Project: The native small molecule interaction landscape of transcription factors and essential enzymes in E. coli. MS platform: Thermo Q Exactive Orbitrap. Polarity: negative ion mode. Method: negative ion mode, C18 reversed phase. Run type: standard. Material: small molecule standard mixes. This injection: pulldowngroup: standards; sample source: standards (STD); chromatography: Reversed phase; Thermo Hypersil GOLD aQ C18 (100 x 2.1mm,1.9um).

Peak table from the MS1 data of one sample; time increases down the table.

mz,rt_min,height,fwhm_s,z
419.985,2.33,5.1e4,10,1
257.049,2.33,5.1e4,121,-
377.005,2.33,4.1e4,11,-
637.008,2.33,2.2e4,7,-
213.007,2.35,5.7e4,9,-
220.852,2.35,4.9e4,10,-
411.058,2.35,4.5e4,6,-
567.054,2.35,4.4e4,7,-
169.049,2.35,4.4e4,6,-
307.994,2.35,3.4e4,7,-
324.030,2.35,2.8e4,9,-
213.879,2.35,2.5e4,11,-
336.967,2.35,2.4e4,7,-
197.081,2.35,2.3e4,26,-
247.047,2.35,2.1e4,9,-
315.833,2.35,2.1e4,12,-
243.018,2.35,2.1e4,7,-
489.077,2.35,1.7e4,5,-
330.920,2.35,1.7e4,6,-
231.087,2.35,1.2e4,59,-
333.050,2.35,1.2e4,10,-
217.024,2.36,7.3e4,7,-
201.007,2.36,7.3e4,9,-
321.904,2.36,6.9e4,6,-
521.152,2.36,6.6e4,4,-
210.992,2.36,6.5e4,9,-
422.062,2.36,6.3e4,5,-
575.118,2.36,6.3e4,4,-
287.937,2.36,6.2e4,5,-
631.140,2.36,6.2e4,5,1
263.017,2.36,6.1e4,9,-
177.902,2.36,6.0e4,13,-
265.090,2.36,5.8e4,5,-
637.089,2.36,5.8e4,5,-
263.025,2.36,5.8e4,7,-
467.089,2.36,5.8e4,5,-
587.096,2.36,5.8e4,5,-
328.977,2.36,5.4e4,9,-
475.021,2.36,5.1e4,5,-
423.059,2.36,5.1e4,5,-
344.949,2.36,5.1e4,7,-
294.929,2.36,4.4e4,5,-
292.933,2.36,4.3e4,5,-
537.127,2.36,4.1e4,4,-
409.035,2.36,4.1e4,5,-
681.122,2.36,4.0e4,5,1
411.035,2.36,3.7e4,5,-
265.015,2.36,3.6e4,7,-
457.095,2.36,3.5e4,4,-
357.095,2.36,3.5e4,4,-
325.060,2.36,3.3e4,4,-
605.140,2.36,3.3e4,5,-
421.005,2.36,3.2e4,5,-
811.167,2.36,3.2e4,4,-
531.050,2.36,3.1e4,5,-
401.029,2.36,3.0e4,5,-
277.036,2.36,2.9e4,7,-
296.927,2.36,2.8e4,5,-
313.000,2.36,2.8e4,7,-
407.113,2.36,2.8e4,4,-
527.075,2.36,2.7e4,5,-
275.970,2.36,2.7e4,5,-
361.115,2.36,2.7e4,5,-
197.030,2.36,2.6e4,7,-
418.067,2.36,2.6e4,4,-
241.988,2.36,2.5e4,4,-
323.901,2.36,2.5e4,4,-
327.067,2.36,2.5e4,5,-
359.040,2.36,2.5e4,4,-
433.102,2.36,2.4e4,4,-
283.941,2.36,2.4e4,5,-
549.021,2.36,2.3e4,5,-
219.021,2.36,2.3e4,6,-
257.103,2.36,2.2e4,86,-
221.909,2.36,2.2e4,15,-
299.060,2.36,2.1e4,4,-
455.101,2.36,2.0e4,5,-
261.006,2.36,1.9e4,6,-
166.865,2.36,1.9e4,14,-
279.066,2.36,1.8e4,4,-
217.016,2.36,1.8e4,5,-
252.988,2.36,1.8e4,5,-
347.064,2.36,1.7e4,5,-
346.947,2.36,1.6e4,6,-
182.996,2.36,1.6e4,6,-
256.997,2.36,1.6e4,4,-
314.997,2.36,1.5e4,7,-
729.071,2.36,1.4e4,5,-
311.095,2.36,1.3e4,4,-
173.957,2.36,1.3e4,94,-
350.925,2.36,1.3e4,6,-
270.963,2.38,7.8e4,7,-
293.045,2.38,6.2e4,7,-
167.833,2.38,5.3e4,14,-
355.001,2.38,4.3e4,7,1
162.841,2.38,4.2e4,10,-
333.031,2.38,4.1e4,5,-
621.117,2.38,4.1e4,5,-
161.841,2.38,3.8e4,11,-
164.838,2.38,3.8e4,7,-
577.067,2.38,3.2e4,5,-
404.961,2.38,3.1e4,7,-
370.978,2.38,3.1e4,7,-
159.844,2.38,3.1e4,9,-
220.971,2.38,3.0e4,9,-
627.060,2.38,2.9e4,4,-
491.073,2.38,2.9e4,6,-
697.099,2.38,2.7e4,5,-
309.057,2.38,2.7e4,5,-
461.051,2.38,2.5e4,6,-
243.027,2.38,2.4e4,4,-
192.025,2.38,2.3e4,9,-
330.974,2.38,2.2e4,9,-
213.025,2.38,2.1e4,7,-
639.086,2.38,2.0e4,5,-
179.034,2.38,1.9e4,122,-
303.039,2.38,1.9e4,9,-
215.023,2.38,1.9e4,7,-
159.891,2.38,1.8e4,7,-
827.058,2.38,1.8e4,5,-
319.034,2.38,1.8e4,7,-
255.033,2.38,1.7e4,29,-
297.029,2.38,1.7e4,7,-
751.076,2.38,1.6e4,5,-
585.027,2.38,1.6e4,5,-
195.065,2.38,1.5e4,5,-
320.952,2.38,1.3e4,11,-
200.963,2.38,1.3e4,7,-
374.970,2.38,1.2e4,6,-
185.012,2.38,1.2e4,10,-
481.044,2.38,1.2e4,5,-
260.991,2.38,1.2e4,5,-
153.091,2.38,1.1e4,22,-
523.021,2.40,4.8e4,9,-
507.050,2.40,4.7e4,9,-
473.028,2.40,3.9e4,7,-
325.025,2.40,3.6e4,9,-
243.033,2.40,3.4e4,133,-
583.031,2.40,3.3e4,9,-
360.954,2.40,2.9e4,10,-
198.953,2.40,2.4e4,9,-
294.967,2.40,2.0e4,5,-
203.092,2.40,1.9e4,15,-
663.007,2.40,1.9e4,7,-
308.992,2.40,1.9e4,9,-
525.017,2.40,1.8e4,6,-
317.124,2.40,1.8e4,49,-
303.999,2.40,1.6e4,7,-
568.056,2.40,1.5e4,5,-
326.984,2.40,1.5e4,7,-
497.021,2.40,1.4e4,6,-
343.103,2.40,1.4e4,28,-
357.011,2.41,6.7e4,11,-
408.953,2.41,6.5e4,5,-
452.986,2.41,6.4e4,8,1
390.987,2.41,4.9e4,9,-
372.974,2.41,4.5e4,9,-
358.961,2.41,4.3e4,8,-
485.187,2.41,3.7e4,7,-
353.022,2.41,3.5e4,9,-
475.158,2.41,3.2e4,7,-
434.954,2.41,2.9e4,10,-
375.009,2.41,2.4e4,11,-
484.936,2.41,2.3e4,10,-
382.954,2.41,2.1e4,6,-
296.990,2.41,1.9e4,11,-
532.962,2.41,1.7e4,6,-
422.975,2.41,1.7e4,10,-
436.954,2.41,1.4e4,10,-
470.959,2.41,1.3e4,7,-
442.958,2.41,1.1e4,4,-
468.964,2.43,5.8e4,8,-
299.045,2.43,2.8e4,4,-
522.941,2.43,2.8e4,6,-
548.939,2.43,2.3e4,11,-
763.287,2.43,2.1e4,6,-
500.936,2.43,1.7e4,6,-
598.922,2.43,1.7e4,8,3
410.949,2.43,1.7e4,6,-
552.915,2.43,1.5e4,6,-
506.963,2.43,1.5e4,6,-
380.958,2.43,1.4e4,7,-
536.954,2.43,1.4e4,4,-
630.894,2.43,1.4e4,4,-
366.976,2.43,1.2e4,4,-
332.961,2.43,1.2e4,4,-
209.081,2.43,9.6e3,7,-
374.221,2.45,1.3e4,7,-
330.966,2.45,1.2e4,8,-
257.067,2.45,8.0e3,10,-
206.082,2.45,6.7e3,8,-
247.013,2.47,1.3e4,19,-
238.996,2.49,1.2e4,47,-
310.858,2.49,8.6e3,7,-
318.929,2.49,6.8e3,11,-
264.853,2.49,5.8e3,9,-
398.844,2.51,1.3e4,58,-
292.892,2.51,1.1e4,56,-
244.972,2.51,9.1e3,11,-
284.857,2.51,8.7e3,13,-
